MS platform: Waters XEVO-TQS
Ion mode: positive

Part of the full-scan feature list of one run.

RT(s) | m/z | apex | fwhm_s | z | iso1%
28 | 540.686 | 1.3e7 | 25 | - | -
32 | 540.622 | 9.9e6 | 35 | - | -
44 | 195.196 | 1.3e7 | 13 | - | -
44 | 163.889 | 1.3e7 | 13 | - | -
44 | 117.985 | 1.2e7 | 19 | - | -
44 | 164.017 | 1.2e7 | 16 | - | -
44 | 195.004 | 1.2e7 | 25 | - | -
44 | 118.177 | 1.1e7 | 16 | - | -
44 | 195.068 | 1.1e7 | 25 | - | -
44 | 164.209 | 1.1e7 | 13 | - | -
44 | 194.812 | 1.1e7 | 13 | - | -
44 | 198.717 | 1.0e7 | 16 | - | -
47 | 164.145 | 1.3e7 | 16 | - | -
47 | 164.081 | 1.1e7 | 16 | - | -
47 | 118.241 | 1.1e7 | 16 | - | -
47 | 163.953 | 1.0e7 | 13 | - | -
47 | 118.113 | 1.0e7 | 16 | - | -
51 | 750.378 | 1.6e7 | 28 | - | -
54 | 750.506 | 3.5e7 | 25 | - | -
54 | 751.402 | 3.3e7 | 25 | - | -
54 | 751.722 | 3.0e7 | 25 | - | -
54 | 751.594 | 2.9e7 | 22 | - | -
54 | 751.978 | 2.6e7 | 28 | - | -
54 | 752.042 | 2.5e7 | 25 | - | -
54 | 752.362 | 1.7e7 | 35 | - | -
54 | 752.490 | 1.3e7 | 16 | - | -
57 | 514.762 | 1.3e8 | 111 | - | -
57 | 486.020 | 1.2e8 | 111 | - | -
57 | 515.338 | 1.0e8 | 82 | - | -
57 | 513.865 | 9.9e7 | 111 | - | -
57 | 514.954 | 9.1e7 | 85 | - | -
60 | 458.047 | 1.3e8 | 114 | - | -
60 | 486.468 | 1.3e8 | 111 | - | -
60 | 513.993 | 1.3e8 | 117 | - | -
60 | 514.057 | 1.3e8 | 136 | - | -
60 | 514.121 | 1.3e8 | 146 | - | -
60 | 514.185 | 1.3e8 | 146 | - | -
60 | 514.250 | 1.3e8 | 127 | - | -
60 | 514.313 | 1.3e8 | 146 | - | -
60 | 514.377 | 1.3e8 | 127 | - | -
60 | 514.506 | 1.3e8 | 117 | - | -
60 | 514.569 | 1.3e8 | 130 | - | -
60 | 514.634 | 1.3e8 | 136 | - | -
60 | 514.442 | 1.3e8 | 136 | - | -
60 | 458.111 | 1.3e8 | 123 | - | -
60 | 458.175 | 1.3e8 | 123 | - | -
60 | 458.239 | 1.3e8 | 123 | - | -
60 | 458.367 | 1.3e8 | 127 | - | -
60 | 458.431 | 1.3e8 | 139 | - | -
60 | 458.495 | 1.3e8 | 120 | - | -
60 | 458.559 | 1.3e8 | 123 | - | -
60 | 486.212 | 1.3e8 | 111 | - | -
60 | 486.276 | 1.3e8 | 111 | - | -
60 | 457.983 | 1.3e8 | 117 | - | -
60 | 458.623 | 1.3e8 | 111 | - | -
60 | 486.340 | 1.3e8 | 111 | - | -
60 | 457.919 | 1.3e8 | 111 | - | -
60 | 486.596 | 1.2e8 | 111 | - | -
60 | 402.163 | 2.6e7 | 114 | - | -
60 | 402.291 | 2.5e7 | 139 | - | -
60 | 402.227 | 2.4e7 | 120 | - | -
60 | 402.099 | 2.2e7 | 133 | - | -
60 | 402.355 | 2.2e7 | 114 | - | -
60 | 402.035 | 2.0e7 | 274 | - | -
60 | 402.548 | 1.9e7 | 117 | - | -
60 | 402.419 | 1.8e7 | 215 | - | -
60 | 408.117 | 1.4e7 | 44 | - | -
60 | 474.114 | 1.3e7 | 73 | - | -
60 | 570.451 | 1.2e7 | 57 | - | -
60 | 570.323 | 1.2e7 | 41 | - | -
60 | 474.498 | 1.2e7 | 79 | - | -
60 | 474.306 | 1.1e7 | 79 | - | -
60 | 570.195 | 1.1e7 | 60 | - | -
60 | 570.643 | 1.1e7 | 22 | - | -
60 | 570.579 | 1.1e7 | 25 | - | -
60 | 570.515 | 1.0e7 | 54 | - | -
60 | 570.387 | 1.0e7 | 60 | - | -
60 | 570.067 | 1.0e7 | 32 | - | -
63 | 361.194 | 1.3e8 | 266 | - | -
63 | 361.130 | 1.3e8 | 266 | - | -
63 | 361.066 | 1.3e8 | 263 | - | -
63 | 361.002 | 1.3e8 | 250 | - | -
63 | 360.874 | 1.3e8 | 221 | - | -
63 | 360.810 | 1.3e8 | 221 | - | -
63 | 360.746 | 1.3e8 | 240 | - | -
63 | 360.682 | 1.3e8 | 328 | - | -
63 | 360.618 | 1.3e8 | 363 | - | -
63 | 361.258 | 1.3e8 | 266 | - | -
63 | 332.259 | 1.3e8 | 413 | - | -
63 | 332.323 | 1.3e8 | 413 | - | -
63 | 332.387 | 1.3e8 | 413 | - | -
63 | 332.451 | 1.3e8 | 413 | - | -
63 | 332.515 | 1.3e8 | 410 | - | -
63 | 332.579 | 1.3e8 | 404 | - | -
63 | 332.643 | 1.3e8 | 394 | - | -
63 | 332.707 | 1.3e8 | 369 | - | -
63 | 332.771 | 1.3e8 | 363 | - | -
63 | 361.578 | 1.3e8 | 190 | - | -
63 | 361.450 | 1.3e8 | 240 | - | -
63 | 361.386 | 1.3e8 | 259 | - | -
63 | 360.554 | 1.3e8 | 369 | - | -
63 | 332.899 | 1.3e8 | 363 | - | -
63 | 333.603 | 1.3e8 | 338 | - | -
63 | 333.539 | 1.3e8 | 363 | - | -
63 | 333.475 | 1.3e8 | 366 | - | -
63 | 333.411 | 1.3e8 | 366 | - | -
63 | 332.835 | 1.3e8 | 363 | - | -
63 | 333.283 | 1.3e8 | 372 | - | -
63 | 333.219 | 1.3e8 | 369 | - | -
63 | 333.155 | 1.3e8 | 376 | - | -
63 | 333.091 | 1.3e8 | 369 | - | -
63 | 333.027 | 1.3e8 | 363 | - | -
63 | 333.347 | 1.3e8 | 366 | - | -
63 | 360.490 | 1.3e8 | 382 | - | -
63 | 360.426 | 1.3e8 | 382 | - | -
63 | 360.362 | 1.3e8 | 385 | - | -
63 | 360.298 | 1.3e8 | 385 | - | -
63 | 360.234 | 1.3e8 | 385 | - | -
63 | 360.170 | 1.3e8 | 385 | - | -
63 | 360.106 | 1.3e8 | 385 | - | -
63 | 360.042 | 1.3e8 | 385 | - | -
63 | 359.978 | 1.3e8 | 382 | - | -
63 | 359.914 | 1.3e8 | 372 | - | -
63 | 359.850 | 1.3e8 | 369 | - | -
63 | 359.786 | 1.3e8 | 363 | - | -
63 | 332.963 | 1.3e8 | 363 | - | -
63 | 331.875 | 1.3e8 | 407 | - | -
63 | 331.811 | 1.3e8 | 404 | - | -
63 | 331.747 | 1.3e8 | 382 | - | -
63 | 331.939 | 1.3e8 | 410 | - | -
63 | 361.322 | 1.3e8 | 266 | - | -
63 | 332.003 | 1.3e8 | 413 | - | -
63 | 332.067 | 1.3e8 | 413 | - | -
63 | 332.131 | 1.3e8 | 413 | - | -
63 | 332.195 | 1.3e8 | 413 | - | -
63 | 331.683 | 1.3e8 | 271 | - | -
63 | 304.540 | 1.3e8 | 123 | - | -
63 | 303.772 | 1.0e8 | 120 | - | -
63 | 333.987 | 9.8e7 | 111 | - | -
63 | 304.604 | 8.9e7 | 114 | - | -
63 | 304.668 | 5.3e7 | 139 | - | -
63 | 305.372 | 4.6e7 | 120 | - | -
63 | 331.619 | 4.4e7 | 76 | - | -
63 | 304.924 | 4.1e7 | 117 | - | -
63 | 305.564 | 2.7e7 | 127 | - | -
63 | 584.469 | 1.3e7 | 228 | - | -
63 | 584.341 | 1.2e7 | 240 | - | -
63 | 474.242 | 1.0e7 | 218 | - | -
66 | 304.476 | 1.3e8 | 146 | - | -
66 | 304.412 | 1.3e8 | 174 | - | -
66 | 304.348 | 1.3e8 | 199 | - | -
66 | 304.284 | 1.3e8 | 193 | - | -
66 | 304.220 | 1.3e8 | 193 | - | -
66 | 304.156 | 1.3e8 | 203 | - | -
66 | 304.092 | 1.3e8 | 193 | - | -
66 | 304.028 | 1.3e8 | 184 | - | -
66 | 303.964 | 1.3e8 | 155 | - | -
66 | 303.900 | 1.3e8 | 123 | - | -
66 | 303.836 | 1.2e8 | 127 | - | -
66 | 305.180 | 4.9e7 | 120 | - | -
66 | 305.116 | 4.2e7 | 142 | - | -
66 | 304.988 | 4.1e7 | 120 | - | -
66 | 305.244 | 4.1e7 | 123 | - | -
66 | 305.308 | 4.0e7 | 127 | - | -
66 | 305.436 | 4.0e7 | 152 | - | -
66 | 304.860 | 3.7e7 | 146 | - | -
66 | 305.500 | 3.5e7 | 120 | - | -
66 | 304.732 | 3.4e7 | 152 | - | -
66 | 562.386 | 1.1e7 | 117 | - | -
70 | 305.628 | 1.6e7 | 127 | - | -
70 | 303.644 | 1.3e7 | 104 | - | -
73 | 361.514 | 1.3e8 | 209 | - | -
73 | 402.483 | 1.7e7 | 133 | - | -
79 | 304.796 | 3.7e7 | 108 | - | -
82 | 305.052 | 3.8e7 | 155 | - | -
85 | 360.746 | 1.3e8 | 240 | - | -
85 | 303.708 | 5.0e7 | 142 | - | -
85 | 165.810 | 1.0e7 | 104 | - | -
85 | 606.488 | 1.0e7 | 32 | - | -
89 | 360.938 | 1.3e8 | 228 | - | -
89 | 360.810 | 1.3e8 | 221 | - | -
89 | 360.874 | 1.3e8 | 221 | - | -
89 | 584.405 | 1.2e7 | 228 | - | -
89 | 540.494 | 1.0e7 | 63 | - | -
92 | 606.296 | 1.1e7 | 92 | - | -
98 | 474.370 | 1.2e7 | 139 | - | -
104 | 361.386 | 1.3e8 | 259 | - | -
111 | 584.661 | 9.8e6 | 82 | - | -
120 | 361.194 | 1.3e8 | 266 | - | -
120 | 361.130 | 1.3e8 | 266 | - | -
120 | 361.258 | 1.3e8 | 266 | - | -
120 | 361.386 | 1.3e8 | 259 | - | -
130 | 198.845 | 1.0e7 | 35 | - | -
133 | 361.194 | 1.3e8 | 266 | - | -
136 | 163.889 | 2.0e7 | 22 | - | -
136 | 164.081 | 1.9e7 | 22 | - | -
136 | 164.209 | 1.7e7 | 22 | - | -
139 | 164.017 | 2.0e7 | 19 | - | -
139 | 139.881 | 1.9e7 | 70 | - | -
139 | 163.953 | 1.8e7 | 22 | - | -
